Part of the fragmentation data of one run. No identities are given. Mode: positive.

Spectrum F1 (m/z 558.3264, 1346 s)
(558.319,1000); (120.074,750); (285.241,403); (367.233,231); (95.063,196);
(281.207,164); (401.213,131); (436.235,131); (315.184,129); (94.063,127);
(345.205,127); (127.057,125); (385.218,125); (275.040,116); (324.171,116);
(283.351,114); (314.161,114); (341.266,110); (96.039,106); (263.167,103);
(284.078,103); (370.172,103); (285.118,99); (409.396,99); (504.418,99);
(283.170,97); (409.253,97); (329.109,95)

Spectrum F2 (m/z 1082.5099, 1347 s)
(1082.500,1000); (155.070,248); (1065.471,46); (345.156,46); (725.292,44);
(639.259,44); (553.225,43); (539.213,34); (467.184,34); (453.170,34);
(811.336,33); (897.372,29); (617.275,28); (643.261,28); (367.137,27);
(557.219,25); (431.188,25); (729.297,24); (471.182,24); (156.075,22);
(1066.476,22); (983.403,21); (603.265,21); (445.205,21); (625.249,20);
(517.224,20); (327.141,20); (703.327,19)

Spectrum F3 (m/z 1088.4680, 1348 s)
(1088.457,1000); (639.264,167); (553.226,143); (725.297,138); (811.332,125);
(467.186,123); (367.136,99); (539.209,90); (643.254,85); (453.173,83);
(557.218,82); (381.150,69); (983.408,56); (625.250,56); (897.374,52);
(729.290,50); (726.298,48); (471.182,48); (743.305,48); (640.265,47);
(281.099,47); (812.340,47); (829.340,44); (554.229,40); (1001.419,40);
(571.231,38); (898.377,37); (644.254,35)

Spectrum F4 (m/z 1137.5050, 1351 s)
(603.261,1000); (517.226,778); (689.299,731); (345.157,599); (431.191,591);
(775.338,437); (155.071,378); (621.269,328); (861.372,302); (327.143,279);
(1137.498,266); (707.306,253); (604.268,243); (499.216,225); (690.304,215);
(1051.456,203); (793.353,190); (535.239,187); (585.260,184); (518.237,173);
(413.174,164); (947.410,149); (776.343,143); (432.193,141); (449.196,131);
(879.390,126); (862.380,120); (708.319,112)

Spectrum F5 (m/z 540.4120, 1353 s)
(523.371,1000); (115.069,823); (157.120,752); (99.079,483); (538.340,368);
(525.411,306); (285.244,285); (265.176,264); (426.108,260); (100.079,256);
(349.251,256); (273.213,252); (521.135,240); (309.220,231); (524.385,227);
(327.134,223); (463.347,219); (501.122,219); (328.162,215); (111.116,207);
(117.124,202); (274.832,202); (272.228,198); (521.289,198); (109.080,186);
(271.115,182); (286.038,182); (291.233,182)

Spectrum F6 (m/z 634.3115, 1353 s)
(634.308,1000); (359.167,508); (327.142,393); (345.153,347); (431.186,335);
(427.198,294); (413.185,279); (617.280,275); (445.198,247); (341.158,217);
(501.210,174); (517.219,174); (479.234,147); (101.060,138); (346.149,119);
(285.241,114); (618.282,105); (531.224,104); (432.186,80); (329.152,76);
(328.142,75); (631.203,74); (360.214,71); (615.341,69); (273.142,68);
(259.119,63); (289.203,60); (428.174,59)

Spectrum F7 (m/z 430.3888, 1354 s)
(311.293,1000); (430.385,930); (312.296,170); (297.201,30)

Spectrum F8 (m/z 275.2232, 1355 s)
(273.193,1000); (258.186,374); (109.106,330); (95.078,292); (120.041,234);
(259.184,175); (98.062,146); (118.058,146); (122.065,143); (110.097,132);
(69.024,126); (96.087,120); (117.078,102); (156.063,99); (228.130,94);
(99.050,61); (264.094,29)

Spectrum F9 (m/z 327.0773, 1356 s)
(327.077,1000); (325.053,109); (309.251,77); (109.094,66); (115.072,66);
(107.088,62); (290.216,62); (113.058,61); (297.126,57); (169.062,54);
(135.109,51); (101.064,48); (145.100,48); (293.249,46); (105.066,44);
(276.204,39); (265.135,37); (93.068,33); (275.219,32); (275.009,24)

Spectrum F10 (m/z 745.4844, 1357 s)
(289.229,1000); (285.240,914); (291.246,670); (286.243,347); (290.233,222);
(501.227,213); (292.238,96); (271.222,92); (480.238,89); (743.475,86);
(531.309,82); (457.262,80); (439.234,79); (397.388,70); (327.283,63);
(502.263,61); (415.121,56); (351.122,55); (372.158,55); (433.258,55);
(278.097,48); (377.164,48); (286.132,47); (101.066,46); (270.212,46);
(408.143,46); (299.247,45); (383.294,45)

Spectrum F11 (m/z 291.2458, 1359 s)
(291.244,1000); (289.226,153); (109.101,74); (146.063,37); (104.060,30);
(119.084,27); (103.040,26); (120.038,26); (271.214,25); (91.048,24);
(268.202,24); (114.954,24); (114.087,21); (271.283,21); (118.055,20);
(273.161,20); (257.220,16); (112.084,15); (274.190,14); (109.925,12);
(272.979,8); (267.847,6)

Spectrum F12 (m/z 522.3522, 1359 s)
(485.288,1000); (394.315,408); (486.284,379); (285.240,314); (520.187,309);
(288.093,184); (396.287,145); (395.305,116); (300.093,115); (125.005,101);
(404.140,101); (506.201,101); (270.066,90); (478.330,87); (344.069,81);
(487.294,81); (374.110,78); (505.299,73); (184.079,71); (98.985,68);
(312.117,67); (496.345,65); (112.074,62); (504.330,58); (398.261,57);
(503.297,56); (104.114,54); (259.071,54)

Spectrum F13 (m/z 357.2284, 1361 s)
(355.235,1000); (355.355,528); (314.236,503); (188.180,393); (314.710,362);
(340.285,356); (324.348,337); (338.350,337); (118.991,325); (316.208,294);
(97.094,276); (303.217,276); (101.017,264); (123.123,264); (274.137,264);
(279.174,264); (95.082,251); (111.079,251); (338.094,251); (259.246,221);
(285.260,221); (282.203,215); (293.295,203); (223.136,196); (339.251,190);
(295.103,184); (278.223,178); (322.796,178)

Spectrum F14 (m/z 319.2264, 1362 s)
(319.224,1000); (317.186,234); (303.228,126); (105.070,92); (289.222,84);
(123.102,66); (91.049,61); (285.192,46); (261.185,45); (287.020,45);
(104.057,44); (283.245,41); (147.065,40); (266.184,40); (299.262,39);
(271.170,33); (258.140,27); (273.040,19); (80.884,18); (300.081,15);
(285.863,13); (315.688,11)

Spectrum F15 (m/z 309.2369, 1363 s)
(291.254,1000); (112.069,533); (275.197,505); (95.083,467); (117.098,428);
(281.139,409); (307.199,409); (290.255,371); (257.186,352); (270.208,343);
(131.087,333); (105.073,324); (133.080,324); (100.076,305); (151.093,305);
(293.262,295); (78.025,248); (103.045,238); (292.719,171); (299.840,171);
(91.047,152); (104.976,105); (291.032,86); (263.752,76)

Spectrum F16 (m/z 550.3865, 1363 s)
(548.345,1000); (264.032,662); (405.203,587); (355.263,498); (503.320,478);
(291.238,453); (265.021,433); (521.193,318); (351.234,308); (548.736,308);
(548.200,303); (110.057,269); (122.065,269); (524.208,269); (415.371,264);
(133.080,259); (547.344,259); (96.089,254); (340.234,254); (411.268,249);
(488.184,249); (285.229,244); (396.101,239); (259.110,234); (463.270,234);
(144.097,229); (277.230,229); (369.199,229)

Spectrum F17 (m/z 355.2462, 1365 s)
(313.218,1000); (319.277,940); (321.246,520); (353.274,500); (107.042,490);
(317.239,480); (309.192,460); (295.172,450); (275.024,390); (326.014,390);
(301.261,370); (101.074,350); (105.074,340); (142.084,340); (304.836,340);
(294.257,320); (322.204,320); (260.796,300); (267.162,300); (134.096,280);
(320.264,250); (324.145,250); (337.025,240); (313.110,220); (270.042,210);
(338.039,160); (301.729,150); (300.727,130)

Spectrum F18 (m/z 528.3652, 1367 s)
(285.239,1000); (525.334,428); (286.246,369); (526.322,361); (355.254,326);
(144.065,257); (512.302,217); (282.130,206); (511.349,193); (511.202,171);
(271.210,166); (485.205,160); (323.145,158); (513.228,155); (438.176,152);
(98.059,150); (98.985,144); (97.100,139); (418.344,136); (470.284,136);
(291.938,131); (312.075,128); (347.112,128); (394.245,128); (126.064,126);
(130.036,126); (167.071,123); (314.241,123)

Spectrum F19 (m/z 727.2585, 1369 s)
(727.268,1000); (537.505,74); (426.253,67); (480.229,54); (501.221,52);
(437.263,51); (538.486,48); (711.373,45); (438.196,44); (339.183,43);
(289.216,41); (712.527,39); (420.261,38); (528.228,38); (440.270,37);
(413.240,34); (517.176,33); (327.297,32); (512.268,31); (349.111,30);
(394.161,30); (481.053,30); (724.369,28); (285.255,27); (262.099,27);
(506.025,27); (115.074,26); (313.039,26)

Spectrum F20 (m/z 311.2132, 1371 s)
(107.085,1000); (277.212,948); (295.220,940); (149.128,715); (128.056,698);
(276.200,689); (281.103,638); (98.982,517); (108.077,414); (125.098,405);
(271.262,388); (109.110,379); (93.062,371); (278.208,371); (273.140,362);
(309.207,354); (130.072,336); (279.104,336); (117.068,328); (293.020,328);
(119.084,319); (293.224,319); (259.238,293); (282.136,293); (145.097,285);
(275.251,267); (292.203,224); (266.087,215)

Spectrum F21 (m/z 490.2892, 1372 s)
(447.253,1000); (327.292,507); (448.243,314); (355.095,205); (289.217,193);
(263.186,184); (488.298,182); (304.083,173); (355.264,167); (261.908,153);
(297.201,153); (488.175,150); (328.127,138); (387.245,138); (448.364,138);
(93.068,121); (109.100,121); (318.142,121); (299.215,118); (317.223,118);
(328.322,118); (403.296,118); (356.259,115); (105.059,109); (264.175,109);
(319.214,109); (282.222,107); (321.246,107)

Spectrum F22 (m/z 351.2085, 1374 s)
(351.207,1000); (311.206,138); (315.250,92); (295.146,64); (279.113,38);
(266.097,29); (265.095,19); (296.161,15); (312.209,15); (321.154,14);
(117.056,14); (319.176,14); (270.241,14); (335.165,11); (267.098,11);
(289.223,11); (297.236,11); (115.047,10); (120.044,10); (284.094,9);
(316.267,8); (281.108,8); (333.248,8); (93.075,8); (121.097,7);
(339.915,7); (267.244,7); (302.109,7)

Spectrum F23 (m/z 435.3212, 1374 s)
(435.317,1000); (433.349,22); (320.105,17); (109.096,17); (420.280,16);
(267.076,14); (95.087,13); (335.202,13); (433.023,13); (312.178,12);
(421.287,12); (354.151,12); (390.349,12); (291.196,12); (101.053,11);
(119.075,11); (345.236,11); (322.209,11); (399.344,11); (407.977,11);
(290.235,10); (338.255,10); (302.989,10); (337.232,10); (395.188,10);
(400.306,10); (346.233,10); (395.290,10)

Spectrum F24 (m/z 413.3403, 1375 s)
(112.074,1000); (395.336,145); (355.266,112); (353.319,93); (354.302,76);
(411.304,73); (113.068,60); (396.321,60); (142.071,57); (109.097,55);
(121.096,52); (233.162,52); (107.059,50); (316.272,50); (398.278,50);
(271.217,46); (377.208,44); (379.383,42); (332.217,41); (95.068,40);
(329.156,40); (293.217,39); (94.064,38); (286.006,38); (396.427,37);
(411.181,37); (172.091,36); (277.186,36)

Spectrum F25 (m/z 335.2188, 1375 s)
(335.221,1000); (289.243,127); (95.077,109); (118.055,105); (333.215,77);
(283.248,74); (137.100,65); (273.182,63); (107.092,62); (135.058,58);
(319.269,57); (290.257,51); (304.256,46); (117.058,45); (291.237,43);
(260.130,42); (274.822,39); (317.247,38); (94.055,35); (301.205,32);
(315.272,31); (283.098,28); (210.834,26); (323.262,26); (292.125,22);
(97.028,20); (112.129,19); (289.021,13)

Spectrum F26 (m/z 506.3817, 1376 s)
(354.279,1000); (297.210,851); (313.237,562); (488.276,368); (337.230,338);
(487.241,338); (506.389,328); (415.251,323); (271.234,308); (355.284,308);
(327.261,303); (504.191,289); (286.310,284); (118.060,279); (486.159,279);
(371.222,269); (309.163,244); (312.993,244); (347.232,244); (315.223,239);
(442.293,234); (367.097,229); (328.062,224); (97.093,214); (115.043,214);
(317.108,214); (253.171,209); (289.237,209)

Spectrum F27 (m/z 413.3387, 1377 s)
(112.072,1000); (395.323,250); (343.134,127); (354.304,83); (113.088,78);
(396.322,72); (130.094,67); (115.077,62); (297.183,60); (398.282,60);
(348.318,55); (94.062,54); (411.309,54); (384.145,53); (188.040,49);
(93.067,47); (272.231,45); (354.175,45); (172.100,43); (355.338,43);
(393.174,43); (109.095,42); (270.035,42); (279.065,42); (120.089,40);
(396.212,40); (258.142,39); (276.241,39)

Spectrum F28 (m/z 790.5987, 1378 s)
(773.554,1000); (355.236,582); (774.562,529); (117.086,461); (581.422,450);
(407.307,371); (775.343,333); (523.379,302); (429.263,296); (116.067,280);
(349.282,280); (479.092,275); (368.249,254); (430.250,254); (481.280,249);
(582.207,249); (287.255,238); (479.401,238); (554.347,238); (341.889,233);
(322.112,228); (435.417,228); (485.382,228); (113.095,222); (402.130,222);
(459.174,217); (465.346,217); (441.274,212)

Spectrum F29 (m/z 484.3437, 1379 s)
(271.219,1000); (289.236,453); (272.219,423); (371.233,415); (313.239,397);
(345.145,363); (482.266,316); (464.178,273); (482.436,269); (175.141,201);
(278.192,201); (299.230,192); (388.107,192); (270.027,188); (448.366,184);
(465.300,184); (363.254,179); (330.253,175); (449.182,175); (293.080,171);
(410.115,171); (443.200,171); (399.090,167); (445.389,167); (481.283,162);
(129.078,158); (386.817,158); (302.092,154)

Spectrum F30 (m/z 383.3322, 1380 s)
(324.321,1000); (99.076,857); (349.225,735); (289.227,724); (323.130,622);
(256.227,612); (286.240,561); (313.087,520); (92.048,510); (123.111,510);
(292.189,480); (291.944,469); (295.083,469); (302.332,469); (343.207,469);
(109.096,439); (113.052,429); (281.098,418); (324.132,418); (347.328,418);
(184.816,408); (106.073,398); (269.119,378); (285.224,378); (318.211,367);
(279.193,357); (300.095,357); (305.229,347)

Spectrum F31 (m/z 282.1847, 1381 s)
(282.186,1000); (168.077,81); (117.060,75); (112.083,72); (128.052,59);
(255.208,49); (220.220,42); (106.073,40); (167.064,37); (130.059,22);
(188.222,10)

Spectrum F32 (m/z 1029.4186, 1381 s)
(1029.417,1000); (453.165,176); (625.253,135); (539.213,130); (367.129,126);
(540.213,86); (281.095,76); (798.318,75); (626.253,72); (599.225,66);
(711.269,65); (685.257,46); (797.323,44); (427.199,39); (282.104,35);
(515.208,34); (341.112,33); (857.329,32); (560.175,32); (883.364,31);
(541.208,30); (297.161,30); (469.176,30); (771.295,29); (368.138,27);
(485.268,25); (514.197,25); (944.392,25)

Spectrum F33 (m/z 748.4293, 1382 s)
(748.434,1000); (435.318,154); (347.107,111); (365.104,97); (415.273,71);
(501.285,71); (399.252,67); (285.238,65); (450.132,65); (289.217,59);
(648.267,56); (745.278,54); (273.208,51); (500.371,50); (329.199,49);
(475.032,47); (585.365,46); (283.111,44); (395.308,43); (397.094,43);
(542.190,43); (109.098,42); (352.219,42); (355.244,41); (479.266,41);
(746.491,41); (271.213,40); (347.211,40)

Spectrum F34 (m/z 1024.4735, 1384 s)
(1024.466,1000); (539.209,194); (453.198,176); (435.325,165); (517.212,161);
(646.317,149); (473.241,143); (613.282,122); (301.144,116); (444.263,114);
(413.355,109); (797.333,109); (431.196,107); (576.266,103); (549.343,98);
(610.395,98); (551.256,96); (685.293,94); (771.289,94); (427.173,93);
(420.213,91); (366.185,83); (377.167,82); (637.207,82); (595.170,78);
(757.072,78); (844.259,76); (299.340,74)

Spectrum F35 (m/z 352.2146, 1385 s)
(352.213,1000); (313.231,293); (311.210,126); (296.143,63); (107.081,43);
(350.239,41); (304.030,37); (284.176,34); (308.259,31); (334.004,30);
(111.056,29); (120.036,28); (96.081,26); (350.088,25); (125.101,24);
(293.213,23); (319.232,23); (109.052,23); (177.899,23); (312.213,23);
(297.166,21); (123.075,21); (291.244,20); (336.247,20); (124.073,19);
(181.097,19); (322.155,19); (333.079,19)

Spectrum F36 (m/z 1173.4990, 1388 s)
(1173.491,1000); (1169.543,435); (1170.543,248); (1168.537,164); (155.072,118);
(1171.550,67); (553.219,51); (725.296,48); (639.263,46); (811.330,45);
(897.380,43); (557.211,37); (345.153,35); (726.304,30); (743.303,30);
(453.170,29); (643.252,29); (729.299,29); (711.279,28); (156.076,27);
(829.349,24); (898.369,24); (657.286,23); (539.209,21); (1001.411,21);
(983.432,21); (984.412,20); (471.178,20)

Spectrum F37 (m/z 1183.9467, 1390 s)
(603.463,1000); (313.227,925); (604.466,408); (893.700,251); (314.230,199);
(894.701,141); (354.253,134); (605.468,89); (895.707,37); (355.256,34)

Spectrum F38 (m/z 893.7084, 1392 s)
(604.464,1000); (313.225,827); (605.463,510); (314.229,508); (603.460,432);
(355.257,235); (354.254,233); (315.230,175); (606.463,130); (581.490,72);
(356.260,68); (291.237,62); (606.244,49); (796.922,30); (264.157,30);
(323.165,29); (582.492,29); (331.252,29); (607.384,28); (440.198,27);
(496.235,27); (271.237,26); (603.668,26); (292.237,25); (862.348,24);
(548.245,24); (268.093,23); (315.333,22)

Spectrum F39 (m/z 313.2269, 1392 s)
(313.225,1000); (280.234,18)

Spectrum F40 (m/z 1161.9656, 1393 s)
(291.244,1000); (581.481,988); (582.485,342); (292.248,205); (583.486,59);
(871.715,48); (872.718,26)

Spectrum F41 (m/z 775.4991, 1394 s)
(291.243,1000); (313.236,426); (292.249,195); (314.240,102); (293.242,40)

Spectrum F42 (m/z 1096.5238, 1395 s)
(1096.518,1000); (603.445,217); (291.243,187); (313.221,158); (155.071,141);
(354.245,100); (335.207,91); (520.242,86); (1080.489,84); (327.141,82);
(585.268,70); (581.485,64); (653.287,62); (549.242,59); (517.208,58);
(169.098,55); (515.245,53); (810.430,51); (639.259,49); (553.213,48);
(381.159,47); (271.228,46); (514.247,44); (631.308,43); (1079.500,42);
(173.089,41); (445.210,41); (285.247,39)

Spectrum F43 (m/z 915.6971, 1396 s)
(338.085,1000); (627.434,677); (291.243,570); (628.427,443); (359.692,361);
(653.468,361); (335.257,323); (336.250,304); (291.336,285); (610.341,285);
(501.371,272); (734.237,266); (900.680,266); (398.127,260); (626.434,260);
(292.252,247); (555.214,240); (646.350,234); (355.261,222); (619.417,222);
(354.266,215); (482.083,215); (630.229,209); (337.221,203); (400.301,203);
(604.218,203); (120.041,196); (395.166,196)

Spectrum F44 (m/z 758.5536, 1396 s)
(468.306,1000); (291.246,336); (327.289,233); (647.432,194); (450.285,180);
(469.314,169); (471.312,149); (335.200,140); (292.239,84); (328.286,72);
(313.232,69); (467.276,64); (469.188,56); (466.335,56); (484.235,54);
(756.518,52); (472.281,51); (470.340,50); (465.312,45); (329.276,44);
(411.135,44); (277.154,42); (337.312,42); (531.104,42); (285.239,41);
(123.116,41); (311.681,41); (336.209,41)

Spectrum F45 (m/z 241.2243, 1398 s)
(95.079,1000); (99.074,371); (109.104,308); (129.074,277); (121.091,264);
(103.050,258); (122.106,239); (107.094,233); (123.119,182); (96.091,164);
(98.066,151); (108.998,138); (210.826,138); (111.098,107); (124.052,107);
(135.111,69)

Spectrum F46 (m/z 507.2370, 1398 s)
(291.244,1000); (313.232,655); (292.249,333); (507.244,333); (350.115,218);
(271.209,158); (428.303,141); (294.245,131); (369.137,131); (315.243,117);
(371.182,104); (363.249,97); (314.236,92); (322.121,92); (469.314,92);
(285.240,88); (293.114,87); (505.299,87); (335.207,85); (473.353,85);
(319.039,82); (386.705,78); (389.082,77); (275.193,75); (321.250,75);
(94.011,73); (390.909,73); (271.298,71)

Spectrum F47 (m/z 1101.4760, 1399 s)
(1101.472,1000); (501.223,154); (453.170,149); (603.460,104); (539.214,99);
(367.149,95); (625.264,93); (813.422,80); (653.285,78); (672.283,77);
(354.250,76); (291.229,73); (481.207,73); (313.232,70); (810.368,68);
(997.438,60); (811.357,58); (292.246,56); (529.203,56); (626.257,55);
(825.357,54); (395.164,53); (524.175,53); (646.302,53); (327.200,50);
(604.462,50); (657.346,49); (521.207,48)

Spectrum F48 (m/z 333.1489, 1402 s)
(291.244,1000); (333.144,997); (300.222,176); (292.241,136); (299.241,90);
(331.199,87); (313.248,74); (315.254,59); (93.072,58); (109.088,54);
(273.028,54); (158.096,51); (119.087,50); (290.914,47); (303.275,47);
(99.068,46); (91.043,44); (97.072,44); (107.089,43); (297.275,40);
(314.256,40); (100.069,32); (121.028,32); (274.123,28); (300.975,27);
(288.972,24); (314.975,24); (290.801,23)

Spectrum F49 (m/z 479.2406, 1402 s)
(479.238,1000); (285.241,149); (387.185,122); (291.244,62); (325.233,51);
(338.269,42); (461.220,34); (339.283,32); (405.233,28); (313.220,24);
(462.232,24); (368.129,23); (292.243,23); (397.299,21); (477.259,21);
(388.198,21); (373.274,20); (286.236,19); (340.274,18); (355.254,18);
(447.246,16); (268.078,16); (324.036,16); (396.229,16); (459.329,16);
(342.134,15); (166.065,15); (271.048,14)

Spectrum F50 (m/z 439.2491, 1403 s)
(285.243,1000); (286.240,266); (437.275,204); (324.074,197); (98.990,168);
(287.249,136); (117.087,133); (111.114,106); (155.015,96); (107.131,89);
(263.197,89); (423.332,89); (291.237,88); (292.122,86); (322.762,84);
(343.954,84); (294.055,79); (375.293,77); (101.069,76); (277.150,76);
(299.245,76); (393.307,76); (133.095,72); (147.126,72); (352.742,71);
(397.323,71); (313.213,69); (405.178,69)

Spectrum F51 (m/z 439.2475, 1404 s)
(285.240,1000); (98.982,358); (437.289,342); (439.249,247); (286.249,231);
(365.210,207); (403.235,141); (282.110,131); (291.246,125); (335.309,107);
(365.328,105); (305.161,99); (111.041,97); (360.252,91); (278.093,87);
(284.168,87); (369.290,87); (381.254,87); (324.096,85); (333.278,85);
(105.071,83); (308.014,83); (321.192,83); (283.167,81); (422.228,81);
(379.159,78); (109.093,76); (281.238,74)

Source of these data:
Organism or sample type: Bacteria (unidentified marine isolate)
Instrument: micrOTOF-Q II
Preparation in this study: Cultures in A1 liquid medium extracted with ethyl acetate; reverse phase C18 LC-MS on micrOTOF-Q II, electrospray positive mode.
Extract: ethyl acetate
Material: bacterial culture extract
Method: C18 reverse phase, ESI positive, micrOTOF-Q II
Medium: A1 liquid medium
Insecticidal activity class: B
Data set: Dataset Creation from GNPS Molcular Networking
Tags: Marine, Bacteria
